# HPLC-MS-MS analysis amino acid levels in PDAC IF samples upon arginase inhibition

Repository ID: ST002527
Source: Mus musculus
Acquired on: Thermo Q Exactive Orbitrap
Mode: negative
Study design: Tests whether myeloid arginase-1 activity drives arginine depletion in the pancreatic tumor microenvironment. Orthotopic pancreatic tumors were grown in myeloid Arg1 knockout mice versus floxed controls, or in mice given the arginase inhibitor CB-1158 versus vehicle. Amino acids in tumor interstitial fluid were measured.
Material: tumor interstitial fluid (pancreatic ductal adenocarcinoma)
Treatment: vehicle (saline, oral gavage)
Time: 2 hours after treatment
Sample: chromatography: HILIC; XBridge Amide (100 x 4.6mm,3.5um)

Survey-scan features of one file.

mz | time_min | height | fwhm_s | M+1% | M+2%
291.168 | 8.51 | 1.7e5 | 9 | - | -
117.611 | 8.51 | 7.6e4 | 8 | - | -
116.432 | 8.51 | 7.5e4 | 11 | - | -
167.878 | 8.51 | 7.4e4 | 39 | - | -
88.634 | 8.51 | 7.1e4 | 21 | - | -
169.877 | 8.51 | 6.9e4 | 39 | - | -
310.115 | 8.51 | 4.6e4 | 11 | - | -
249.145 | 8.51 | 4.5e4 | 9 | - | -
246.029 | 8.51 | 3.3e4 | 8 | - | -
241.092 | 8.51 | 2.9e4 | 8 | - | -
298.115 | 8.53 | 5.8e5 | 7 | - | -
212.065 | 8.53 | 4.6e5 | 13 | 8 | -
261.132 | 8.53 | 2.2e5 | 9 | - | -
283.113 | 8.53 | 1.8e5 | 7 | - | -
188.021 | 8.53 | 1.7e5 | 11 | - | -
131.059 | 8.53 | 1.5e5 | 11 | - | -
299.088 | 8.53 | 1.5e5 | 7 | - | -
310.078 | 8.53 | 1.1e5 | 6 | - | -
123.056 | 8.53 | 1.1e5 | 6 | - | -
91.044 | 8.53 | 1.0e5 | 13 | - | -
118.046 | 8.53 | 1.0e5 | 8 | - | -
271.102 | 8.53 | 7.2e4 | 9 | - | -
184.028 | 8.53 | 6.4e4 | 10 | - | -
127.999 | 8.53 | 4.5e4 | 33 | - | -
276.113 | 8.53 | 4.5e4 | 6 | - | -
194.949 | 8.53 | 2.7e4 | 10 | - | -
134.895 | 8.55 | 8.4e5 | 6 | - | -
142.999 | 8.55 | 5.5e5 | 14 | - | -
96.970 | 8.55 | 5.4e5 | 9 | - | -
303.125 | 8.55 | 4.4e5 | 7 | - | -
166.039 | 8.55 | 3.8e5 | 9 | - | -
126.003 | 8.55 | 3.3e5 | 6 | - | -
136.892 | 8.55 | 3.0e5 | 6 | - | -
177.040 | 8.55 | 2.6e5 | 11 | - | -
217.048 | 8.55 | 2.3e5 | 6 | - | -
187.042 | 8.55 | 2.2e5 | 6 | - | -
172.958 | 8.55 | 1.9e5 | 30 | - | -
310.126 | 8.55 | 1.8e5 | 13 | - | -
92.928 | 8.55 | 1.8e5 | 24 | - | -
168.036 | 8.55 | 1.5e5 | 7 | - | -
98.967 | 8.55 | 1.4e5 | 9 | - | -
125.001 | 8.55 | 1.3e5 | 7 | - | -
203.995 | 8.55 | 1.0e5 | 11 | - | -
130.957 | 8.55 | 8.3e4 | 17 | - | -
113.055 | 8.55 | 7.8e4 | 43 | - | -
297.108 | 8.55 | 7.7e4 | 6 | - | -
269.212 | 8.55 | 6.8e4 | 106 | - | -
189.041 | 8.55 | 6.7e4 | 9 | - | -
110.899 | 8.55 | 5.6e4 | 21 | - | -
287.076 | 8.55 | 5.5e4 | 7 | - | -
288.051 | 8.55 | 5.3e4 | 11 | - | -
243.062 | 8.55 | 4.4e4 | 11 | - | -
144.030 | 8.55 | 4.2e4 | 17 | - | -
80.975 | 8.55 | 3.6e4 | 13 | - | -
141.079 | 8.55 | 3.1e4 | 17 | - | -
122.058 | 8.58 | 5.1e5 | 13 | - | -
88.044 | 8.58 | 1.8e5 | 11 | - | -
131.046 | 8.58 | 1.4e5 | 13 | - | -
345.144 | 8.58 | 9.9e4 | 7 | - | -
88.045 | 8.58 | 9.5e4 | 11 | - | -
221.038 | 8.58 | 8.7e4 | 11 | - | -
253.050 | 8.58 | 7.5e4 | 8 | - | -
256.086 | 8.58 | 7.4e4 | 7 | - | -
138.971 | 8.58 | 5.8e4 | 7 | - | -
88.031 | 8.58 | 5.7e4 | 17 | - | -
288.120 | 8.58 | 4.6e4 | 9 | - | -
249.120 | 8.58 | 4.0e4 | 7 | - | -
285.271 | 8.58 | 3.1e4 | 9 | - | -
387.166 | 8.60 | 6.3e5 | 8 | 13 | -
72.009 | 8.60 | 2.3e5 | 11 | - | -
160.025 | 8.60 | 1.7e5 | 10 | - | -
75.013 | 8.60 | 1.5e5 | 11 | - | -
205.065 | 8.60 | 1.2e5 | 10 | - | -
132.995 | 8.60 | 1.2e5 | 10 | - | -
200.054 | 8.60 | 1.1e5 | 10 | - | -
216.028 | 8.60 | 9.0e4 | 11 | - | -
88.072 | 8.60 | 9.0e4 | 14 | - | -
129.014 | 8.60 | 6.4e4 | 6 | - | -
189.088 | 8.60 | 6.2e4 | 11 | - | -
119.048 | 8.60 | 5.1e4 | 13 | - | -
152.002 | 8.60 | 4.6e4 | 7 | - | -
375.154 | 8.62 | 4.2e5 | 8 | - | -
380.165 | 8.62 | 3.0e5 | 10 | 10 | -
414.094 | 8.62 | 2.0e5 | 11 | - | -
72.993 | 8.62 | 2.0e5 | 7 | - | -
158.912 | 8.62 | 1.8e5 | 33 | - | -
398.120 | 8.62 | 1.6e5 | 10 | - | -
166.015 | 8.62 | 7.9e4 | 19 | - | -
144.046 | 8.62 | 7.1e4 | 43 | - | -
303.105 | 8.62 | 6.2e4 | 10 | - | -
419.329 | 8.62 | 3.5e4 | 6 | - | -
306.077 | 8.65 | 6.5e5 | 13 | 10 | 9
146.024 | 8.65 | 7.5e4 | 13 | - | -
260.058 | 8.65 | 4.3e4 | 10 | - | -
239.034 | 8.65 | 3.5e4 | 6 | - | -
79.031 | 8.65 | 3.4e4 | 7 | - | -
145.087 | 8.65 | 2.8e4 | 11 | - | -
132.956 | 8.67 | 3.8e5 | 4 | - | -
346.128 | 8.67 | 2.0e5 | 11 | - | -
133.731 | 8.67 | 6.3e4 | 11 | - | -
125.001 | 8.67 | 5.1e4 | 20 | - | -
148.062 | 8.67 | 4.4e4 | 26 | - | -
162.077 | 8.67 | 4.3e4 | 10 | - | -
152.996 | 8.67 | 4.0e4 | 8 | - | -
324.094 | 8.70 | 7.5e5 | 10 | 16 | -
302.101 | 8.70 | 6.8e5 | 10 | - | -
170.053 | 8.70 | 4.1e5 | 14 | - | -
228.049 | 8.70 | 3.6e5 | 13 | - | -
146.037 | 8.70 | 3.0e5 | 10 | - | -
409.163 | 8.70 | 2.6e5 | 7 | - | -
256.236 | 8.70 | 2.2e5 | 62 | - | -
244.023 | 8.70 | 2.2e5 | 16 | - | -
133.175 | 8.70 | 2.2e5 | 9 | - | -
133.024 | 8.70 | 2.1e5 | 17 | - | -
164.039 | 8.70 | 1.6e5 | 14 | - | -
145.860 | 8.70 | 1.2e5 | 12 | - | -
253.217 | 8.70 | 1.0e5 | 144 | - | -
425.131 | 8.70 | 1.0e5 | 7 | - | -
441.105 | 8.70 | 8.9e4 | 9 | - | -
373.150 | 8.70 | 8.1e4 | 7 | - | -
69.009 | 8.70 | 7.5e4 | 75 | - | -
299.101 | 8.70 | 7.2e4 | 9 | - | -
341.109 | 8.70 | 5.5e4 | 10 | - | -
171.078 | 8.70 | 4.6e4 | 11 | - | -
92.026 | 8.70 | 4.6e4 | 16 | - | -
137.028 | 8.70 | 4.5e4 | 16 | - | -
417.025 | 8.70 | 4.4e4 | 10 | - | -
132.958 | 8.72 | 6.0e5 | 9 | - | -
116.047 | 8.72 | 5.8e5 | 13 | - | -
315.081 | 8.72 | 4.5e5 | 9 | 15 | -
116.007 | 8.72 | 3.7e5 | 19 | - | -
168.028 | 8.72 | 3.6e5 | 13 | - | -
275.021 | 8.72 | 2.9e5 | 12 | - | -
331.128 | 8.72 | 2.9e5 | 9 | - | -
107.067 | 8.72 | 1.5e5 | 10 | - | -
337.059 | 8.72 | 1.4e5 | 10 | - | -
112.040 | 8.72 | 1.2e5 | 119 | - | -
127.981 | 8.72 | 9.3e4 | 14 | - | -
244.014 | 8.72 | 8.2e4 | 12 | - | -
117.008 | 8.72 | 7.7e4 | 16 | - | -
100.040 | 8.72 | 6.6e4 | 24 | - | -
132.700 | 8.72 | 4.3e4 | 10 | - | -
114.958 | 8.72 | 4.1e4 | 7 | - | -
147.043 | 8.74 | 5.4e5 | 12 | - | -
151.056 | 8.74 | 4.3e5 | 12 | - | -
134.049 | 8.74 | 3.5e5 | 12 | - | -
293.099 | 8.74 | 1.6e5 | 9 | - | -
308.992 | 8.74 | 1.4e5 | 10 | - | -
204.004 | 8.74 | 9.0e4 | 13 | - | -
159.011 | 8.74 | 6.2e4 | 12 | - | -
231.032 | 8.74 | 3.9e4 | 10 | - | -
331.055 | 8.77 | 4.7e5 | 10 | - | -
402.165 | 8.77 | 2.6e5 | 10 | - | -
132.300 | 8.77 | 9.2e4 | 14 | - | -
133.733 | 8.77 | 9.0e4 | 17 | - | -
353.037 | 8.77 | 9.0e4 | 6 | - | -
82.030 | 8.77 | 8.3e4 | 44 | - | -
274.025 | 8.77 | 8.2e4 | 12 | - | -
145.225 | 8.77 | 7.0e4 | 7 | - | -
321.095 | 8.77 | 6.6e4 | 6 | - | -
241.217 | 8.77 | 6.4e4 | 20 | - | -
267.072 | 8.77 | 5.4e4 | 14 | - | -
89.022 | 8.79 | 4.0e5 | 39 | - | -
146.095 | 8.79 | 2.7e5 | 13 | - | -
184.002 | 8.79 | 2.0e5 | 16 | - | -
389.134 | 8.79 | 1.5e5 | 6 | - | -
217.083 | 8.79 | 9.7e4 | 12 | - | -
193.035 | 8.82 | 6.5e5 | 10 | 6 | -
132.956 | 8.82 | 4.5e5 | 11 | - | -
236.988 | 8.82 | 2.8e5 | 12 | - | -
132.025 | 8.82 | 2.5e5 | 4 | - | -
330.071 | 8.82 | 2.1e5 | 9 | - | -
317.040 | 8.82 | 1.9e5 | 9 | - | -
301.066 | 8.82 | 1.6e5 | 6 | - | -
145.070 | 8.82 | 1.5e5 | 13 | - | -
156.028 | 8.82 | 1.4e5 | 17 | - | -
314.097 | 8.82 | 1.3e5 | 10 | - | -
133.002 | 8.82 | 1.3e5 | 17 | - | -
75.022 | 8.82 | 1.0e5 | 17 | - | -
361.102 | 8.82 | 9.8e4 | 7 | - | -
282.252 | 8.82 | 8.2e4 | 43 | - | -
235.991 | 8.82 | 6.9e4 | 9 | - | -
145.042 | 8.82 | 6.6e4 | 11 | - | -
323.029 | 8.82 | 5.8e4 | 10 | - | -
266.005 | 8.82 | 5.7e4 | 14 | - | -
149.995 | 8.82 | 4.2e4 | 19 | - | -
78.958 | 8.82 | 4.1e4 | 14 | - | -
159.086 | 8.82 | 3.2e4 | 9 | - | -
133.071 | 8.84 | 5.0e5 | 11 | - | -
133.052 | 8.84 | 4.1e5 | 37 | - | -
72.993 | 8.84 | 4.0e5 | 16 | - | -
215.033 | 8.84 | 3.9e5 | 10 | - | -
132.974 | 8.84 | 3.6e5 | 17 | - | -
133.057 | 8.84 | 3.5e5 | 9 | - | -
134.895 | 8.84 | 3.2e5 | 9 | - | -
227.065 | 8.84 | 3.1e5 | 12 | - | -
132.025 | 8.84 | 2.8e5 | 7 | - | -
175.025 | 8.84 | 2.3e5 | 9 | - | -
291.131 | 8.84 | 2.0e5 | 7 | - | -
175.036 | 8.84 | 1.6e5 | 9 | - | -
89.003 | 8.84 | 1.6e5 | 13 | - | -
136.892 | 8.84 | 1.2e5 | 7 | - | -
219.978 | 8.84 | 1.0e5 | 10 | - | -
84.046 | 8.84 | 8.0e4 | 16 | - | -
89.037 | 8.84 | 8.0e4 | 6 | - | -
125.900 | 8.84 | 8.0e4 | 13 | - | -
187.025 | 8.84 | 7.2e4 | 14 | - | -
399.058 | 8.84 | 6.6e4 | 7 | - | -
74.008 | 8.84 | 6.2e4 | 7 | - | -
139.045 | 8.84 | 6.2e4 | 10 | - | -
227.202 | 8.84 | 6.2e4 | 43 | - | -
74.043 | 8.84 | 6.1e4 | 11 | - | -
129.032 | 8.84 | 6.1e4 | 14 | - | -
313.113 | 8.84 | 5.9e4 | 7 | - | -
325.042 | 8.84 | 4.7e4 | 17 | - | -
89.048 | 8.86 | 1.7e5 | 24 | - | -
98.967 | 8.86 | 8.6e4 | 6 | - | -
287.050 | 8.86 | 5.4e4 | 6 | - | -
119.030 | 8.86 | 4.4e4 | 9 | - | -
109.041 | 8.89 | 7.4e5 | 14 | - | -
125.036 | 8.89 | 3.1e5 | 16 | - | -
146.059 | 8.89 | 3.1e5 | 14 | - | -
145.067 | 8.89 | 2.8e5 | 12 | - | -
136.037 | 8.89 | 2.5e5 | 12 | - | -
303.024 | 8.89 | 2.1e5 | 7 | - | -
329.087 | 8.89 | 1.6e5 | 9 | - | -
132.853 | 8.89 | 1.2e5 | 11 | - | -
214.034 | 8.89 | 1.1e5 | 13 | - | -
181.039 | 8.89 | 1.1e5 | 9 | - | -
385.042 | 8.89 | 1.0e5 | 7 | - | -
308.034 | 8.89 | 9.4e4 | 9 | - | -
279.035 | 8.89 | 8.2e4 | 20 | - | -
145.071 | 8.89 | 8.2e4 | 6 | - | -
132.302 | 8.89 | 7.1e4 | 20 | - | -
145.245 | 8.89 | 6.6e4 | 9 | - | -
116.929 | 8.89 | 6.5e4 | 17 | - | -
300.082 | 8.89 | 6.2e4 | 6 | - | -
123.020 | 8.89 | 6.2e4 | 26 | - | -
347.086 | 8.89 | 6.1e4 | 6 | - | -
429.105 | 8.89 | 5.9e4 | 7 | - | -
144.878 | 8.89 | 5.0e4 | 9 | - | -
158.939 | 8.89 | 4.7e4 | 11 | - | -
202.988 | 8.89 | 4.3e4 | 16 | - | -
220.992 | 8.89 | 4.2e4 | 6 | - | -
203.021 | 8.89 | 3.9e4 | 9 | - | -
258.049 | 8.89 | 3.9e4 | 10 | - | -
316.055 | 8.91 | 2.3e5 | 9 | - | -
226.996 | 8.91 | 1.9e5 | 10 | - | -
258.038 | 8.91 | 1.6e5 | 10 | - | -
144.996 | 8.91 | 1.3e5 | 13 | - | -
133.027 | 8.91 | 1.3e5 | 14 | - | -
198.018 | 8.91 | 1.2e5 | 9 | - | -
218.994 | 8.91 | 1.2e5 | 9 | - | -
208.986 | 8.91 | 1.1e5 | 10 | - | -
398.074 | 8.91 | 1.0e5 | 4 | - | -
105.046 | 8.91 | 9.5e4 | 20 | - | -
110.985 | 8.91 | 9.0e4 | 12 | - | -
136.043 | 8.91 | 8.0e4 | 12 | - | -
135.971 | 8.91 | 7.8e4 | 20 | - | -
140.012 | 8.91 | 7.2e4 | 9 | - | -
180.067 | 8.91 | 6.4e4 | 14 | - | -
205.963 | 8.91 | 6.2e4 | 10 | - | -
112.922 | 8.91 | 5.8e4 | 12 | - | -
97.041 | 8.91 | 5.5e4 | 17 | - | -
280.236 | 8.91 | 4.3e4 | 23 | - | -
145.074 | 8.91 | 3.7e4 | 10 | - | -
287.981 | 8.91 | 3.5e4 | 9 | - | -
243.039 | 8.94 | 7.8e5 | 13 | 7 | 7
215.082 | 8.94 | 3.4e5 | 7 | - | -
325.175 | 8.94 | 3.1e5 | 7 | - | -
114.020 | 8.94 | 3.0e5 | 14 | - | -
312.026 | 8.94 | 2.5e5 | 12 | - | -
132.026 | 8.94 | 2.5e5 | 6 | - | -
230.007 | 8.94 | 2.2e5 | 12 | - | -
118.054 | 8.94 | 2.2e5 | 44 | - | -
145.057 | 8.94 | 2.1e5 | 7 | - | -
92.035 | 8.94 | 1.4e5 | 32 | - | -
394.162 | 8.94 | 1.4e5 | 6 | - | -
173.004 | 8.94 | 1.4e5 | 7 | - | -
131.989 | 8.94 | 1.1e5 | 12 | - | -
137.036 | 8.94 | 9.9e4 | 20 | - | -
228.993 | 8.94 | 7.2e4 | 10 | - | -
235.018 | 8.94 | 6.5e4 | 6 | - | -
89.418 | 8.94 | 5.8e4 | 20 | - | -
155.046 | 8.94 | 5.3e4 | 13 | - | -
99.045 | 8.94 | 3.5e4 | 13 | - | -
359.218 | 8.96 | 5.2e5 | 7 | - | -
350.099 | 8.96 | 1.6e5 | 7 | - | -
363.130 | 8.96 | 1.5e5 | 9 | - | -
343.186 | 8.96 | 1.5e5 | 6 | - | -
155.059 | 8.96 | 1.1e5 | 7 | - | -
137.036 | 8.96 | 1.1e5 | 16 | - | -
217.079 | 8.96 | 1.1e5 | 7 | - | -
118.080 | 8.96 | 8.9e4 | 7 | - | -
284.148 | 8.96 | 7.1e4 | 4 | - | -
274.177 | 8.96 | 6.8e4 | 9 | - | -
126.905 | 8.96 | 5.8e4 | 12 | - | -
227.104 | 8.96 | 5.6e4 | 16 | - | -
165.076 | 8.96 | 5.3e4 | 19 | - | -
269.961 | 8.96 | 5.0e4 | 10 | - | -
138.104 | 8.96 | 5.0e4 | 12 | - | -
272.974 | 8.96 | 4.8e4 | 12 | - | -
162.070 | 8.98 | 6.9e5 | 9 | - | -
135.096 | 8.98 | 4.4e5 | 10 | - | -
113.036 | 8.98 | 4.1e5 | 10 | - | -
180.102 | 8.98 | 3.6e5 | 12 | - | -
162.076 | 8.98 | 2.3e5 | 9 | - | -
107.039 | 8.98 | 2.2e5 | 10 | - | -
242.070 | 8.98 | 1.5e5 | 6 | - | -
137.097 | 8.98 | 1.5e5 | 12 | - | -
288.061 | 8.98 | 1.2e5 | 9 | - | -
246.077 | 8.98 | 1.1e5 | 6 | - | -
148.062 | 8.98 | 8.9e4 | 12 | - | -
75.013 | 8.98 | 8.6e4 | 10 | - | -
292.067 | 8.98 | 7.6e4 | 7 | - | -
432.118 | 8.98 | 7.2e4 | 9 | - | -
89.037 | 8.98 | 6.4e4 | 13 | - | -
110.047 | 8.98 | 6.0e4 | 9 | - | -
92.026 | 8.98 | 4.7e4 | 22 | - | -
166.984 | 8.98 | 4.4e4 | 23 | - | -
138.020 | 8.98 | 3.7e4 | 13 | - | -
267.963 | 9.01 | 3.3e5 | 12 | - | -
251.041 | 9.01 | 2.6e5 | 6 | - | -
322.104 | 9.01 | 2.5e5 | 7 | - | -
247.034 | 9.01 | 1.5e5 | 6 | - | -
168.078 | 9.01 | 1.4e5 | 12 | - | -
255.048 | 9.01 | 1.1e5 | 4 | - | -
341.016 | 9.01 | 9.2e4 | 13 | - | -
95.025 | 9.01 | 6.8e4 | 27 | - | -
218.140 | 9.01 | 6.4e4 | 10 | - | -
349.114 | 9.01 | 5.7e4 | 6 | - | -
438.993 | 9.01 | 5.2e4 | 16 | - | -
94.030 | 9.01 | 4.3e4 | 17 | - | -
185.082 | 9.01 | 4.3e4 | 26 | - | -
181.975 | 9.01 | 4.2e4 | 7 | - | -
213.049 | 9.01 | 3.8e4 | 10 | - | -
229.023 | 9.03 | 5.5e5 | 11 | - | -
134.047 | 9.03 | 4.3e5 | 17 | - | -
127.001 | 9.03 | 3.1e5 | 25 | - | -
261.108 | 9.03 | 3.0e5 | 10 | - | -
253.038 | 9.03 | 2.1e5 | 9 | - | -
326.111 | 9.03 | 2.1e5 | 9 | - | -
397.174 | 9.03 | 1.9e5 | 9 | - | -
238.892 | 9.03 | 1.8e5 | 11 | - | -
186.038 | 9.03 | 1.7e5 | 9 | - | -
221.031 | 9.03 | 1.7e5 | 10 | - | -
276.079 | 9.03 | 1.5e5 | 10 | - | -
370.043 | 9.03 | 1.4e5 | 9 | - | -
190.046 | 9.03 | 1.3e5 | 9 | - | -
263.066 | 9.03 | 1.3e5 | 10 | - | -
203.068 | 9.03 | 1.2e5 | 14 | - | -
359.086 | 9.03 | 1.0e5 | 7 | - | -
162.079 | 9.03 | 1.0e5 | 7 | - | -
365.941 | 9.03 | 9.2e4 | 16 | - | -
327.000 | 9.03 | 7.9e4 | 7 | - | -
377.086 | 9.03 | 7.2e4 | 13 | - | -
192.004 | 9.03 | 7.0e4 | 7 | - | -
255.035 | 9.03 | 6.8e4 | 9 | - | -
241.023 | 9.03 | 6.1e4 | 10 | - | -
410.003 | 9.03 | 5.5e4 | 16 | - | -
130.081 | 9.03 | 5.2e4 | 11 | - | -
215.015 | 9.03 | 4.9e4 | 9 | - | -
446.152 | 9.03 | 4.8e4 | 6 | - | -
126.031 | 9.03 | 4.6e4 | 14 | - | -
278.079 | 9.03 | 4.5e4 | 7 | - | -
175.074 | 9.03 | 4.3e4 | 7 | - | -
315.038 | 9.03 | 2.9e4 | 6 | - | -
117.039 | 9.03 | 2.6e4 | 7 | - | -
156.983 | 9.06 | 7.3e5 | 14 | - | -
261.050 | 9.06 | 5.1e5 | 11 | - | -
272.065 | 9.06 | 3.6e5 | 10 | - | -
252.039 | 9.06 | 3.3e5 | 13 | - | -
265.075 | 9.06 | 2.7e5 | 10 | - | -
157.065 | 9.06 | 2.4e5 | 7 | - | -
377.057 | 9.06 | 1.4e5 | 10 | - | -
444.033 | 9.06 | 1.2e5 | 16 | 20 | -
475.034 | 9.06 | 7.7e4 | 10 | - | -
208.017 | 9.06 | 7.6e4 | 9 | - | -
180.088 | 9.06 | 5.8e4 | 22 | - | -
216.028 | 9.06 | 5.7e4 | 13 | - | -
351.015 | 9.06 | 5.2e4 | 7 | - | -
197.049 | 9.06 | 4.2e4 | 10 | - | -
132.067 | 9.06 | 3.7e4 | 10 | - | -
156.982 | 9.08 | 3.2e5 | 17 | - | -
397.967 | 9.08 | 9.6e4 | 9 | - | -
299.989 | 9.08 | 9.3e4 | 9 | - | -
120.017 | 9.08 | 7.9e4 | 14 | - | -
276.848 | 9.08 | 7.2e4 | 9 | - | -
361.044 | 9.08 | 6.9e4 | 10 | - | -
401.974 | 9.08 | 6.5e4 | 10 | - | -
359.028 | 9.08 | 5.5e4 | 13 | - | -
424.978 | 9.08 | 5.5e4 | 9 | - | -
312.060 | 9.08 | 4.5e4 | 7 | - | -
162.957 | 9.08 | 3.8e4 | 9 | - | -
168.991 | 9.10 | 6.7e5 | 13 | - | -
473.037 | 9.10 | 3.8e5 | 10 | - | -
96.970 | 9.10 | 3.2e5 | 14 | - | -
154.058 | 9.10 | 3.0e5 | 24 | - | -
156.917 | 9.10 | 2.9e5 | 19 | - | -
156.936 | 9.10 | 2.9e5 | 9 | - | -
